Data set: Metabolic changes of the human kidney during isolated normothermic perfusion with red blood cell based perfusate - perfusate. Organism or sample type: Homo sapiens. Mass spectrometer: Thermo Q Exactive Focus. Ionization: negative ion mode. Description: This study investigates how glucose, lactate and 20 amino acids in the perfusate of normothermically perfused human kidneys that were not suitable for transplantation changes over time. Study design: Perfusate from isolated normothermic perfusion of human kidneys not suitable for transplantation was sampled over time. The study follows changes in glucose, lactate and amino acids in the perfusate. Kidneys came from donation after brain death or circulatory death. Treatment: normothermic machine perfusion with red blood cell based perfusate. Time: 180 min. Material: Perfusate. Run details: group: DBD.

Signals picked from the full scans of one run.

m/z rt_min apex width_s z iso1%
171.056 2.22 2.9e4 11 - -
316.890 2.24 1.1e5 30 - -
116.080 2.24 4.1e4 16 - -
92.025 2.28 4.6e4 12 - -
136.028 2.29 5.9e4 13 - -
204.942 2.29 4.8e4 36 - -
168.999 2.31 4.3e4 14 - -
136.863 2.34 1.4e5 74 - -
162.934 2.34 5.0e4 51 - -
299.045 2.37 3.7e4 23 - -
176.859 2.37 1.4e5 99 - -
74.033 2.37 3.0e4 129 - -
232.801 2.41 3.1e4 17 - -
181.857 2.43 4.2e4 101 - -
182.861 2.44 1.3e5 100 - -
750.541 2.52 4.1e4 25 - -
177.860 2.52 2.0e5 100 - -
174.861 2.52 1.9e5 101 - -
180.856 2.56 6.2e4 99 - -
179.860 2.57 1.1e5 99 - -
178.859 2.61 2.0e5 99 - -
359.180 2.61 3.4e4 20 - -
355.167 2.61 7.2e4 29 - -
356.170 2.62 7.5e4 27 - -
391.133 2.62 6.8e4 28 - -
242.176 2.63 3.6e4 22 - -
389.137 2.64 2.2e5 28 1 27
354.163 2.65 2.1e5 28 - -
179.857 2.72 5.1e4 99 - -
89.015 2.72 1.8e5 20 - -
88.012 2.80 2.7e5 38 - -
241.052 2.80 1.2e5 19 - -
182.856 2.81 9.8e4 99 - -
171.052 2.81 6.9e4 19 - -
89.015 2.86 2.2e5 16 - -
184.858 2.92 4.3e4 97 - -
124.991 2.92 1.9e5 39 - -
151.061 2.95 9.9e4 34 - -
216.961 2.95 3.5e4 20 - -
267.073 2.96 3.1e4 29 - -
230.990 2.97 5.2e4 18 - -
131.071 2.98 8.7e4 93 - -
236.096 2.98 3.1e4 54 - -
89.015 3.00 1.7e5 8 - -
281.036 3.00 7.0e4 24 - -
279.039 3.07 2.0e5 26 - -
257.939 3.07 1.4e5 121 - -
122.033 3.10 3.0e4 39 - -
174.059 3.11 3.8e4 44 - -
214.022 3.13 7.4e4 25 - -
202.928 3.13 5.2e4 102 - -
134.989 3.16 3.4e4 7 - -
277.014 3.17 1.0e5 25 - -
196.011 3.17 4.6e4 20 - -
174.008 3.17 7.3e4 25 - -
108.020 3.17 3.7e4 22 - -
92.025 3.18 1.9e5 26 - -
200.951 3.18 3.7e4 42 - -
238.072 3.18 2.9e4 30 - -
167.021 3.19 2.9e4 36 - -
152.023 3.20 1.9e5 25 - -
172.011 3.20 1.9e5 28 - -
188.006 3.21 2.9e4 15 - -
172.005 3.21 5.5e4 23 - -
136.028 3.23 1.6e5 27 - -
460.992 3.23 9.3e4 33 - -
150.976 3.24 3.7e4 12 - -
838.000 3.24 6.5e4 25 - -
134.989 3.24 3.6e4 18 - -
189.000 3.25 1.3e5 25 - -
221.030 3.25 4.4e4 49 - -
281.054 3.26 1.6e5 29 - -
279.011 3.26 1.0e5 26 - -
331.479 3.26 6.5e4 24 - -
153.030 3.26 5.2e4 23 - -
181.048 3.26 4.2e4 22 - -
135.074 3.28 3.4e4 10 - -
458.995 3.28 3.3e4 19 - -
91.967 3.29 1.3e5 43 - -
838.666 3.29 4.0e4 16 - -
497.659 3.29 3.8e4 16 - -
96.987 3.29 3.4e4 22 - -
327.485 3.30 5.6e4 27 - -
276.931 3.30 9.7e4 43 - -
498.990 3.30 4.4e4 19 - -
463.987 3.30 4.2e4 20 - -
694.664 3.30 4.0e4 24 - -
837.335 3.30 3.9e4 19 - -
358.979 3.30 3.6e4 21 - -
382.485 3.30 3.3e4 5 - -
299.985 3.31 5.5e4 26 - -
278.938 3.31 4.5e4 41 - -
291.209 3.31 4.2e4 48 - -
407.988 3.31 4.0e4 22 - -
839.331 3.31 3.0e4 27 - -
411.982 3.31 3.0e4 23 - -
248.979 3.31 1.4e5 29 - -
246.982 3.31 8.2e4 30 - -
355.984 3.31 6.3e4 27 - -
836.003 3.31 5.3e4 6 - -
156.944 3.31 5.1e4 52 - -
305.976 3.31 4.8e4 22 - -
187.019 3.31 3.7e4 40 - -
383.484 3.31 2.9e4 18 - -
182.032 3.32 5.2e4 25 - -
313.908 3.32 3.9e4 31 - -
500.321 3.32 3.8e4 22 - -
311.912 3.32 3.7e4 34 - -
461.990 3.32 3.7e4 4 - -
158.049 3.32 3.0e4 49 - -
434.892 3.33 3.8e4 25 - -
490.489 3.33 2.9e4 14 - -
207.029 3.33 1.2e5 24 - -
354.985 3.33 8.1e4 20 - -
258.921 3.33 5.8e4 37 - -
409.985 3.33 5.7e4 27 - -
836.669 3.33 3.7e4 17 - -
180.946 3.33 2.9e4 28 - -
499.656 3.34 4.3e4 10 - -
838.998 3.34 2.9e4 22 - -
127.943 3.35 1.7e5 42 - -
332.915 3.35 1.6e5 49 - -
110.917 3.35 1.0e5 42 - -
283.051 3.35 6.1e4 26 - -
259.936 3.35 4.9e4 111 - -
517.989 3.35 3.9e4 19 - -
197.958 3.36 1.0e5 45 - -
695.995 3.36 3.4e4 15 - -
185.022 3.38 9.3e4 49 - -
222.010 3.38 5.6e4 55 - -
328.484 3.38 9.5e4 31 - -
250.976 3.38 9.3e4 26 - -
515.992 3.38 4.3e4 11 - -
252.973 3.38 3.2e4 21 - -
200.931 3.39 1.0e5 102 - -
330.481 3.39 1.0e5 29 - -
314.905 3.39 5.5e4 39 - -
357.981 3.39 4.0e4 24 - -
839.997 3.39 3.7e4 9 - -
281.008 3.39 3.6e4 26 - -
209.026 3.39 3.4e4 25 - -
178.949 3.39 5.9e4 35 - -
466.983 3.39 5.1e4 28 - -
489.491 3.39 4.1e4 3 - -
74.940 3.40 2.7e5 48 - -
695.329 3.41 3.0e4 10 - -
312.908 3.41 1.2e5 41 - -
329.482 3.41 1.2e5 22 - -
234.931 3.41 4.7e4 45 - -
353.987 3.41 3.2e4 6 - -
94.990 3.42 1.2e5 45 - -
356.982 3.42 7.2e4 29 - -
176.952 3.42 4.4e4 36 - -
199.970 3.43 1.9e5 33 - -
462.989 3.43 1.5e5 32 - -
301.982 3.43 1.1e5 30 - -
464.986 3.43 1.0e5 31 - -
303.979 3.43 9.7e4 28 - -
498.324 3.43 4.4e4 4 - -
356.915 3.43 4.4e4 29 - -
837.002 3.43 4.1e4 11 - -
329.922 3.44 9.0e4 47 - -
226.004 3.44 3.9e4 64 - -
222.080 3.44 6.1e4 65 - -
199.954 3.45 4.4e4 45 - -
210.931 3.45 1.9e5 64 - -
251.945 3.48 1.2e5 51 - -
331.918 3.49 9.0e4 40 - -
319.240 3.49 3.7e4 58 - -
324.944 3.49 3.4e4 55 - -
253.019 3.50 4.4e4 29 - -
209.934 3.55 5.1e4 52 - -
253.941 3.57 8.1e4 52 - -
232.801 3.60 3.7e4 9 - -
254.938 3.62 1.7e5 59 - -
271.076 3.62 2.8e5 21 - -
222.968 3.62 2.2e5 72 - -
215.042 3.63 4.6e4 23 - -
168.832 3.64 1.4e5 103 - -
167.834 3.65 9.2e4 53 - -
221.970 3.65 5.4e4 66 - -
280.937 3.66 5.9e4 71 - -
237.008 3.66 5.8e4 18 - -
217.030 3.66 3.7e4 51 - -
272.079 3.66 3.3e4 21 - -
385.150 3.67 6.9e4 25 - -
183.934 3.67 3.7e4 17 - -
202.960 3.67 3.4e4 56 - -
307.051 3.67 3.2e4 26 - -
184.005 3.67 1.2e5 21 - -
149.025 3.67 4.5e4 25 - -
303.050 3.67 4.0e4 20 - -
183.016 3.67 3.0e4 53 - -
123.022 3.68 4.1e4 33 - -
305.054 3.69 9.7e4 24 - -
186.002 3.69 7.7e4 21 - -
290.919 3.69 4.0e4 17 - -
173.968 3.69 1.4e5 22 - -
204.942 3.69 4.6e4 18 - -
279.960 3.69 4.4e4 18 - -
237.916 3.70 1.1e5 22 - -
215.033 3.70 1.0e5 66 - -
239.913 3.70 8.1e4 31 - -
277.059 3.70 1.4e5 35 1 14
97.965 3.70 4.8e4 20 - -
115.921 3.70 3.0e4 23 - -
162.939 3.70 3.0e4 26 - -
160.043 3.72 7.8e4 20 - -
166.022 3.72 6.4e4 63 - -
142.925 3.72 6.0e4 27 - -
266.804 3.72 4.3e4 22 - -
87.045 3.72 1.7e5 54 - -
288.922 3.74 1.1e5 20 - -
286.925 3.74 1.1e5 22 - -
201.983 3.74 7.8e4 20 - -
232.801 3.74 5.6e4 6 - -
208.845 3.74 5.1e4 36 - -
196.854 3.74 3.4e4 26 - -
150.886 3.74 1.5e5 45 - -
437.972 3.74 4.8e4 41 - -
265.039 3.74 4.5e4 18 - -
280.785 3.74 3.1e4 18 - -
162.934 3.75 5.2e4 22 - -
407.128 3.76 5.1e4 23 - -
152.883 3.77 1.7e5 40 - -
154.881 3.77 6.0e4 42 - -
267.036 3.77 3.9e4 20 - -
297.063 3.77 3.8e4 22 - -
236.804 3.78 3.4e4 23 - -
208.061 3.79 5.5e4 25 - -
212.839 3.79 3.9e4 34 - -
255.837 3.79 3.3e4 26 - -
161.935 3.79 2.4e5 25 - -
258.837 3.79 4.0e4 29 - -
268.801 3.80 6.4e4 25 - -
252.838 3.80 3.0e4 33 - -
406.135 3.82 3.5e4 23 - -
117.056 3.82 2.4e5 53 - -
333.040 3.82 1.4e5 21 - -
335.037 3.82 1.4e5 21 1 12
270.798 3.82 4.3e4 34 - -
232.801 3.83 7.0e4 12 - -
247.990 3.83 3.5e4 40 - -
193.013 3.84 3.2e4 24 - -
234.802 3.84 1.0e5 21 - -
236.799 3.84 1.0e5 21 - -
226.996 3.84 5.8e4 41 - -
243.135 3.84 4.0e4 30 - -
230.801 3.86 1.2e5 21 - -
210.842 3.88 7.2e4 38 - -
263.084 3.88 4.9e4 22 - -
439.969 3.89 5.2e4 35 - -
261.087 3.89 1.7e5 23 - -
405.132 3.89 1.3e5 28 - -
157.976 3.89 6.7e4 46 - -
380.013 3.91 1.5e5 51 - -
157.036 3.91 1.3e5 24 - -
231.802 3.91 8.1e4 20 - -
124.984 3.91 5.2e4 34 - -
228.803 3.92 7.7e4 20 - -
238.796 3.92 4.1e4 18 - -
229.119 3.92 7.7e4 39 - -
233.799 3.92 6.6e4 23 - -
235.800 3.92 4.1e4 18 - -
256.836 3.92 3.2e4 27 - -
265.942 3.92 3.1e4 27 - -
118.969 3.93 5.4e4 51 - -
238.801 3.93 4.5e4 19 - -
234.797 3.93 4.2e4 24 - -
134.852 3.96 4.0e4 20 - -
259.820 3.96 1.1e5 17 - -
258.821 3.96 1.0e5 18 - -
263.823 3.97 4.2e4 14 - -
263.945 3.97 3.4e4 21 - -
255.822 3.98 9.1e4 19 - -
260.819 3.98 6.8e4 15 - -
232.801 3.98 6.0e4 6 - -
261.822 3.99 1.2e5 17 - -
138.890 3.99 9.2e4 47 - -
119.985 3.99 3.1e4 47 - -
113.048 3.99 7.7e4 27 - -
265.821 3.99 3.3e4 18 - -
214.022 4.01 1.3e5 39 - -
382.010 4.01 1.1e5 49 - -
263.817 4.02 8.3e4 18 - -
172.073 4.02 4.8e4 29 - -
121.944 4.02 1.6e5 65 - -
257.820 4.02 1.1e5 16 - -
262.819 4.02 3.6e4 17 - -
235.864 4.02 2.9e4 34 - -
181.072 4.07 5.6e4 39 - -
179.902 4.07 4.5e4 47 - -
211.977 4.07 6.9e4 33 - -
407.032 4.10 5.4e4 89 - -
155.865 4.10 4.3e4 25 - -
237.861 4.10 2.9e4 36 - -
153.868 4.11 5.6e4 36 - -
125.024 4.11 3.4e4 34 - -
177.905 4.14 6.8e4 47 - -
171.052 4.15 3.4e4 24 - -
201.035 4.16 4.2e4 58 - -
432.151 4.18 5.4e4 27 1 23
174.887 4.19 5.2e4 56 - -
199.038 4.21 1.2e5 61 - -
178.051 4.23 1.4e5 43 - -
148.007 4.28 5.8e4 42 - -
357.937 4.28 3.5e4 69 - -
193.854 4.29 7.3e4 97 - -
189.861 4.35 2.3e5 140 - -
182.046 4.35 3.1e4 43 - -
91.031 4.36 1.4e5 4 - -
105.019 4.39 4.0e4 11 - -
138.056 4.43 5.6e4 30 - -
99.006 4.46 4.6e4 55 - -
127.001 4.47 1.4e5 48 - -
191.858 4.49 1.7e5 117 - -
105.019 4.52 3.7e4 11 - -
306.058 4.54 3.6e4 43 - -
94.980 4.59 2.7e5 63 - -
136.898 4.60 3.1e4 3 - -
146.028 4.62 1.1e5 38 - -
152.939 4.62 3.5e4 45 - -
140.986 4.63 6.5e4 67 - -
204.924 4.64 3.3e4 77 - -
235.973 4.64 3.8e4 82 - -
96.986 4.65 9.4e4 303 - -
226.057 4.65 3.4e4 44 - -
123.056 4.66 2.2e5 332 - -
105.019 4.66 3.9e4 7 - -
172.958 4.75 4.7e4 54 - -
105.019 4.75 3.8e4 2 - -
243.062 4.76 1.3e5 48 - -
223.082 4.76 1.2e5 46 - -
176.983 4.76 3.8e4 50 - -
148.970 4.76 3.3e4 82 - -
85.999 4.77 1.1e5 281 - -
163.061 4.79 3.0e4 41 - -
105.019 4.80 3.4e4 2 - -
105.019 4.86 3.6e4 2 - -
105.019 4.88 3.8e4 4 - -
127.001 4.90 1.3e5 13 - -
332.084 4.90 4.8e4 59 - -
164.091 4.91 5.4e4 275 - -
89.002 4.91 3.4e4 13 - -
89.046 4.95 3.6e4 4 - -
101.024 4.96 8.7e4 84 - -
267.073 4.96 5.2e4 44 - -
210.088 4.97 1.5e5 298 - -
105.019 4.98 3.5e4 2 - -
147.066 5.01 9.8e4 69 - -
218.876 5.01 1.7e5 194 - -
143.035 5.05 4.4e4 57 - -
105.019 5.06 4.0e4 7 - -
89.046 5.06 6.2e4 7 - -
127.001 5.07 1.4e5 13 - -
115.040 5.07 1.2e5 69 - -
129.019 5.07 3.2e4 50 - -
92.010 5.10 4.1e4 6 - -
194.093 5.12 5.5e4 293 - -
761.578 5.12 3.6e4 20 - -
92.058 5.13 5.3e4 6 - -
92.011 5.16 5.7e4 6 - -
152.071 5.22 3.4e4 54 - -
89.001 5.23 9.6e4 2 - -
92.058 5.25 7.1e4 2 - -
89.002 5.25 1.1e5 2 - -
89.047 5.25 1.0e5 2 - -
92.011 5.25 7.6e4 5 - -
192.077 5.25 4.8e4 242 - -
118.031 5.27 9.7e4 12 - -
319.152 5.27 4.4e4 91 - -
323.057 5.27 3.1e4 22 - -
89.046 5.29 1.2e5 4 - -
92.058 5.29 8.9e4 4 - -
160.022 5.29 4.8e4 35 - -
134.080 5.29 3.8e4 272 - -
89.001 5.30 1.3e5 7 - -
92.010 5.30 9.6e4 6 - -
187.019 5.30 3.7e4 12 - -
133.031 5.32 5.5e4 67 - -
187.001 5.34 3.0e4 17 - -
140.009 5.34 3.8e4 61 - -
89.047 5.36 1.3e5 4 - -
91.029 5.37 2.2e5 16 - -
172.088 5.37 1.3e5 301 - -
161.108 5.37 1.2e5 299 - -
189.953 5.37 3.3e4 32 - -
315.254 5.37 4.5e4 42 - -
151.043 5.38 3.0e4 18 - -
89.046 5.39 1.6e5 6 - -
138.037 5.39 6.1e4 33 - -
239.103 5.39 3.9e4 21 - -
172.031 5.40 1.2e5 55 - -
220.873 5.40 5.7e4 185 - -
145.050 5.40 4.6e4 82 - -
209.129 5.40 3.8e4 135 - -
158.956 5.41 9.9e4 281 - -
125.001 5.41 6.9e4 43 - -
217.854 5.41 3.7e4 45 - -
83.025 5.41 3.2e4 36 - -
